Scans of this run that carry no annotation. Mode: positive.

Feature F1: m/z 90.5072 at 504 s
[52.9229, 3%]
[63.0908, 3%]
[70.0659, 4%]
[72.0452, 4%]
[72.0813, 100%]
[75.0658, 3%]

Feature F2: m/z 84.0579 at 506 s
[56.0502, 65%]
[57.0537, 4%]
[69.9889, 3%]
[78.0545, 3%]
[84.0560, 100%]

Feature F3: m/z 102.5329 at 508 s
[56.9655, 100%]
[59.0611, 3%]
[60.0451, 3%]
[60.0643, 3%]
[70.0130, 5%]
[72.0814, 3%]
[73.0441, 2%]
[79.0184, 47%]
[88.0234, 22%]

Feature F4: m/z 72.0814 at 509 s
[53.0393, 2%]
[53.2709, 1%]
[54.9679, 1%]
[55.0187, 3%]
[55.0550, 41%]
[56.0502, 2%]
[57.0580, 10%]
[72.0813, 100%]

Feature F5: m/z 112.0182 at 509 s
[70.0656, 2%]
[79.9972, 5%]
[88.0044, 7%]
[89.0023, 100%]
[98.0075, 61%]
[101.0117, 5%]
[112.0180, 40%]

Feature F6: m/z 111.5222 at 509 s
[57.9354, 2%]
[70.0657, 7%]
[88.0046, 100%]
[89.0023, 49%]
[97.0098, 59%]
[98.0076, 32%]
[100.0148, 7%]

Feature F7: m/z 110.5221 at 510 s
[57.9355, 3%]
[68.0501, 2%]
[69.0453, 11%]
[70.0404, 3%]
[70.0658, 4%]
[77.9991, 5%]
[78.9993, 4%]
[83.0607, 3%]
[87.0044, 30%]
[88.0046, 100%]
[93.0450, 3%]
[96.0095, 3%]
[97.0098, 55%]
[99.0139, 3%]

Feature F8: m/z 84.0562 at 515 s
[56.0502, 62%]
[57.0534, 3%]
[84.0560, 100%]

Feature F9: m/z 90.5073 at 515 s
[65.0392, 4%]
[70.0657, 5%]
[72.0813, 100%]
[73.0849, 4%]

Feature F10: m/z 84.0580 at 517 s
[56.0502, 60%]
[57.0535, 5%]
[73.0595, 3%]
[84.0560, 100%]

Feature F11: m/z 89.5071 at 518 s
[61.0293, 24%]
[70.0657, 7%]
[72.0450, 13%]
[72.0813, 100%]

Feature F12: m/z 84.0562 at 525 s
[52.0366, 2%]
[55.0862, 2%]
[56.0502, 53%]
[57.0535, 22%]
[84.0560, 100%]

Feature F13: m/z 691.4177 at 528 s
[69.0705, 3%]
[86.0968, 100%]
[110.0969, 4%]
[132.1024, 2%]
[199.1805, 3%]
[227.1742, 8%]
[245.1852, 25%]
[306.2788, 3%]
[378.3327, 2%]
[419.3627, 4%]
[420.9216, 2%]
[447.3580, 19%]
[465.3700, 2%]
[569.0597, 2%]
[691.4160, 45%]

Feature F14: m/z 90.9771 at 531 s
[56.4175, 15%]
[65.0392, 16%]
[69.7527, 100%]
[69.7570, 67%]
[73.0846, 16%]
[79.8040, 14%]

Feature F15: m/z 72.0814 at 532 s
[55.0185, 4%]
[55.0550, 36%]
[57.0581, 10%]
[72.0814, 100%]

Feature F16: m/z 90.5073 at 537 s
[72.0451, 8%]
[72.0814, 100%]

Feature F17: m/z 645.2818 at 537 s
[71.8964, 3%]
[133.1005, 2%]
[217.2677, 2%]
[265.0827, 37%]
[403.1880, 24%]
[645.2819, 100%]

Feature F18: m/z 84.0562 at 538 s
[56.0502, 57%]
[57.0475, 3%]
[57.0535, 22%]
[67.0548, 2%]
[73.0462, 2%]
[84.0560, 100%]

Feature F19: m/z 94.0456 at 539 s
[71.0297, 100%]
[80.0351, 15%]

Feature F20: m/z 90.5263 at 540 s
[59.9708, 4%]
[72.0814, 100%]

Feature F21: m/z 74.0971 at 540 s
[56.0502, 10%]
[57.0342, 2%]
[57.0705, 2%]
[74.0970, 100%]

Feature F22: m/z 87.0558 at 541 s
[59.0611, 15%]
[70.0657, 100%]
[87.0558, 29%]

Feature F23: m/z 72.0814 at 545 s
[53.0393, 1%]
[55.0186, 3%]
[55.0549, 39%]
[56.0502, 1%]
[57.0580, 11%]
[72.0813, 100%]

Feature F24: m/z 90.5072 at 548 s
[70.0655, 8%]
[72.0813, 100%]

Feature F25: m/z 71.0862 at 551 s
[53.8462, 11%]
[54.0346, 100%]
[58.8895, 11%]

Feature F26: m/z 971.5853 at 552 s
[69.8902, 6%]
[203.1423, 10%]
[219.1741, 30%]
[301.1765, 18%]
[369.2030, 30%]
[371.2198, 6%]
[413.2289, 8%]
[443.2400, 7%]
[459.2378, 8%]
[473.2512, 4%]
[663.3510, 5%]
[677.3859, 14%]
[694.3712, 9%]
[703.4158, 7%]
[733.4288, 10%]
[734.4321, 14%]
[895.5302, 6%]
[897.5137, 7%]
[915.5211, 8%]
[923.5606, 9%]
[938.5858, 100%]
[971.5826, 99%]

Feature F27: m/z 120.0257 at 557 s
[58.0660, 13%]
[92.0499, 23%]
[102.0917, 100%]
[103.0548, 25%]

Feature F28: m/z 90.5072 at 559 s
[60.0450, 5%]
[70.0658, 6%]
[72.0450, 15%]
[72.0813, 100%]

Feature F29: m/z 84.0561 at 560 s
[56.0502, 56%]
[57.0535, 100%]
[84.0562, 55%]

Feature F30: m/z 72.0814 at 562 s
[53.0394, 1%]
[54.0346, 2%]
[55.0186, 3%]
[55.0550, 37%]
[56.0502, 1%]
[57.0580, 11%]
[72.0814, 100%]

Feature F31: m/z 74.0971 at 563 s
[56.0502, 26%]
[57.0342, 2%]
[57.0706, 3%]
[58.0658, 1%]
[74.0970, 100%]

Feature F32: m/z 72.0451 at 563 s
[53.0392, 5%]
[54.0348, 2%]
[55.0186, 8%]
[55.0550, 100%]
[56.0503, 6%]
[57.0580, 32%]
[69.6885, 13%]
[72.0449, 45%]

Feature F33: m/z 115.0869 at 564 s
[55.0550, 3%]
[56.0502, 35%]
[57.9070, 3%]
[59.0372, 43%]
[59.0611, 13%]
[69.0705, 11%]
[70.0656, 19%]
[70.0739, 3%]
[72.0813, 22%]
[73.0765, 100%]
[74.0604, 7%]
[75.0040, 2%]
[80.0581, 3%]
[82.0531, 11%]
[82.8961, 2%]
[97.0765, 13%]
[97.0843, 2%]
[103.9148, 3%]
[108.0678, 4%]
[115.0868, 17%]

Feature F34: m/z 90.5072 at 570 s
[70.0657, 4%]
[72.0449, 21%]
[72.0814, 100%]

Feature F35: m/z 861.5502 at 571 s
[83.0496, 25%]
[107.0493, 68%]
[121.0651, 3%]
[147.0801, 15%]
[149.0594, 18%]
[159.0807, 6%]
[163.1115, 100%]
[203.1438, 3%]
[205.1218, 3%]
[219.1737, 9%]
[267.1227, 4%]
[309.1329, 3%]
[314.1742, 3%]
[415.1744, 41%]
[471.2375, 26%]
[527.2997, 25%]
[563.2269, 12%]
[581.2386, 8%]
[619.2911, 6%]
[675.3510, 7%]
[731.4169, 3%]
[861.5468, 11%]

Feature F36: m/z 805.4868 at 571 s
[83.0496, 22%]
[107.0494, 70%]
[121.0648, 4%]
[147.0802, 16%]
[149.0596, 17%]
[159.0801, 5%]
[163.1115, 100%]
[205.1215, 4%]
[219.1742, 5%]
[309.1325, 2%]
[415.1746, 35%]
[471.2368, 21%]
[527.3003, 21%]
[563.2276, 8%]
[581.2349, 3%]
[619.2854, 4%]
[675.3505, 3%]
[731.4139, 2%]

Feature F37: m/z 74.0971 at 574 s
[56.0502, 40%]
[57.0342, 3%]
[57.0706, 3%]
[74.0969, 100%]

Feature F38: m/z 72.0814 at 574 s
[53.0393, 1%]
[54.0345, 2%]
[55.0185, 3%]
[55.0549, 33%]
[56.0501, 2%]
[57.0580, 10%]
[72.0813, 100%]

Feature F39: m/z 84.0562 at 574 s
[56.0502, 56%]
[57.0535, 100%]
[84.0562, 46%]

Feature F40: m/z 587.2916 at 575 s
[79.9802, 4%]
[177.0888, 4%]
[211.0597, 6%]
[257.7274, 5%]
[322.0372, 4%]
[383.1041, 88%]
[587.2915, 100%]

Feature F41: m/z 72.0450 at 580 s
[53.0393, 5%]
[54.0347, 7%]
[55.0187, 8%]
[55.0550, 100%]
[56.0502, 8%]
[57.0580, 33%]
[70.0658, 4%]
[72.0450, 60%]

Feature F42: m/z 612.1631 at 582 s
[73.0474, 21%]
[91.0578, 40%]
[114.0736, 13%]
[223.0634, 40%]
[225.0427, 76%]
[227.0222, 14%]
[266.9992, 13%]
[268.9784, 9%]
[281.0504, 13%]
[283.0294, 19%]
[285.0089, 25%]
[297.0814, 23%]
[299.0610, 100%]
[303.0199, 2%]
[322.0770, 5%]
[355.0689, 60%]
[371.1008, 8%]
[373.0798, 6%]

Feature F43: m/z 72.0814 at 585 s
[53.0393, 1%]
[54.0345, 1%]
[55.0186, 3%]
[55.0550, 29%]
[56.0502, 2%]
[57.0580, 10%]
[70.0657, 1%]
[72.0813, 100%]

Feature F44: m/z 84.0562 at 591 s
[56.0502, 49%]
[57.0535, 100%]
[67.0297, 2%]
[67.0547, 2%]
[84.0562, 50%]

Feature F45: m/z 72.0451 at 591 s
[53.0393, 4%]
[54.0345, 4%]
[55.0186, 9%]
[55.0550, 100%]
[56.0502, 8%]
[57.0580, 37%]
[70.0658, 4%]
[72.0450, 41%]

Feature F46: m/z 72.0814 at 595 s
[53.0393, 1%]
[54.0345, 1%]
[55.0186, 3%]
[55.0550, 28%]
[56.0502, 2%]
[57.0580, 10%]
[70.0657, 1%]
[72.0813, 100%]

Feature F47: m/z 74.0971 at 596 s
[56.0502, 69%]
[57.0342, 4%]
[57.0706, 2%]
[74.0970, 100%]

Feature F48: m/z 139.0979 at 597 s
[56.0502, 29%]
[57.0455, 8%]
[69.0452, 5%]
[70.0657, 10%]
[71.0608, 5%]
[72.0814, 9%]
[80.0501, 11%]
[81.0453, 5%]
[94.0655, 10%]
[95.0608, 11%]
[96.0560, 9%]
[96.0811, 24%]
[97.0644, 8%]
[97.0764, 40%]
[98.0480, 25%]
[98.0717, 16%]
[112.0871, 12%]
[121.0760, 9%]
[122.0715, 43%]
[122.0796, 8%]
[122.0964, 5%]
[139.0978, 100%]

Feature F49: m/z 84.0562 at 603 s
[56.0502, 54%]
[57.0535, 100%]
[67.0297, 3%]
[67.0547, 3%]
[84.0563, 57%]

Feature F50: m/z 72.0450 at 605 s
[53.0393, 4%]
[54.0345, 3%]
[55.0186, 10%]
[55.0549, 100%]
[56.0502, 7%]
[57.0580, 39%]
[70.0657, 4%]
[72.0449, 43%]

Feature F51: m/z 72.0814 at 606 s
[53.0393, 1%]
[54.0345, 1%]
[55.0186, 3%]
[55.0549, 29%]
[56.0502, 2%]
[57.0580, 11%]
[70.0657, 1%]
[72.0813, 100%]

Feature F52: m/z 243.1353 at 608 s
[93.0450, 6%]
[104.0143, 6%]
[120.0549, 8%]
[136.0858, 7%]
[149.0814, 8%]
[161.0819, 100%]
[161.9523, 7%]
[179.0922, 13%]
[185.0818, 6%]
[202.1082, 85%]
[203.1154, 6%]
[220.1188, 35%]
[243.1346, 55%]

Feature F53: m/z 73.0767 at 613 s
[56.0502, 55%]
[56.0582, 7%]
[58.0614, 1%]
[73.0766, 100%]

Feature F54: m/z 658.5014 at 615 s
[54.9636, 1%]
[57.9580, 1%]
[114.9198, 1%]
[153.0915, 1%]
[227.0888, 1%]
[297.2054, 1%]
[299.8026, 1%]
[304.1163, 3%]
[322.1256, 5%]
[416.2413, 1%]
[434.2499, 13%]
[546.3752, 13%]
[619.5435, 1%]
[658.5005, 100%]

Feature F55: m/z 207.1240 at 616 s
[69.0452, 14%]
[71.0001, 12%]
[73.0653, 49%]
[81.0452, 11%]
[83.0609, 80%]
[94.0652, 11%]
[95.0606, 23%]
[97.0763, 21%]
[109.0760, 12%]
[110.0714, 13%]
[111.0917, 13%]
[112.0868, 12%]
[115.9641, 50%]
[123.0918, 14%]
[124.0869, 76%]
[137.0820, 53%]
[148.0867, 68%]
[165.1133, 100%]
[166.0973, 40%]
[179.0930, 21%]
[190.0967, 11%]
[207.1230, 75%]

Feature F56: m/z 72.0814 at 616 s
[53.0394, 1%]
[54.0346, 1%]
[55.0186, 3%]
[55.0550, 28%]
[56.0502, 2%]
[57.0580, 10%]
[70.0657, 2%]
[72.0813, 100%]

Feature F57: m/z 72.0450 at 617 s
[53.0393, 4%]
[54.0346, 4%]
[55.0185, 11%]
[55.0549, 100%]
[56.0502, 7%]
[57.0580, 40%]
[70.0656, 4%]
[72.0449, 41%]

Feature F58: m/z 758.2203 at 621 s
[73.0473, 42%]
[91.0577, 100%]
[114.0736, 34%]
[149.0449, 28%]
[167.0551, 44%]
[190.0714, 5%]
[221.0840, 10%]
[225.0424, 35%]
[239.0946, 24%]
[266.9986, 14%]
[268.9787, 13%]
[281.0496, 22%]
[283.0301, 18%]
[285.0098, 5%]
[299.0607, 99%]
[342.9981, 9%]
[344.9769, 20%]
[355.0697, 16%]
[359.0279, 32%]
[415.0374, 21%]
[429.0891, 20%]
[503.1068, 16%]

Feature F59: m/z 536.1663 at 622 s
[73.0474, 20%]
[91.0578, 30%]
[114.0732, 10%]
[149.0448, 16%]
[167.0553, 32%]
[190.0712, 6%]
[223.0629, 3%]
[225.0424, 9%]
[239.0935, 9%]
[264.2692, 3%]
[266.9993, 7%]
[281.0499, 14%]
[283.0304, 13%]
[299.0610, 100%]
[322.0771, 5%]
[344.9762, 13%]
[359.0273, 8%]
[367.9906, 3%]
[415.0358, 14%]
[503.1028, 9%]

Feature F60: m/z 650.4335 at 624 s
[57.0706, 47%]
[154.1779, 2%]
[233.0371, 3%]
[251.0469, 12%]
[315.2523, 2%]
[327.0772, 100%]
[383.1396, 62%]
[383.1840, 4%]
[411.0776, 2%]
[439.2022, 78%]
[495.2658, 70%]
[551.2498, 4%]
[551.3284, 84%]
[607.3011, 3%]
[607.3904, 78%]

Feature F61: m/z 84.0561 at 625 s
[56.0502, 56%]
[57.0535, 100%]
[67.0297, 5%]
[67.0549, 4%]
[84.0563, 74%]

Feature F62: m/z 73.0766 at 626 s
[56.0502, 64%]
[73.0765, 100%]

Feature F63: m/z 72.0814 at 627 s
[53.0393, 1%]
[54.0345, 1%]
[55.0186, 4%]
[55.0549, 28%]
[56.0501, 1%]
[57.0580, 12%]
[70.0656, 1%]
[72.0813, 100%]

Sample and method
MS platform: Q Exactive Plus
Preparation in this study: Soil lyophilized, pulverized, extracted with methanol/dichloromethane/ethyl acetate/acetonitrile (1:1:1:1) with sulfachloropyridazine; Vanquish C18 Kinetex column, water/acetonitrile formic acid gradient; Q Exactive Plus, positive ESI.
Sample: state: FL; extract: methanol/dichloromethane/ethyl acetate/acetonitrile 1:1:1:1; method: C18 reverse phase, positive mode, Q Exactive Plus; setting: city: St. Petersburg; material: backyard soil
Title: Universtiy of Oklahoma USA soils 2019
Repository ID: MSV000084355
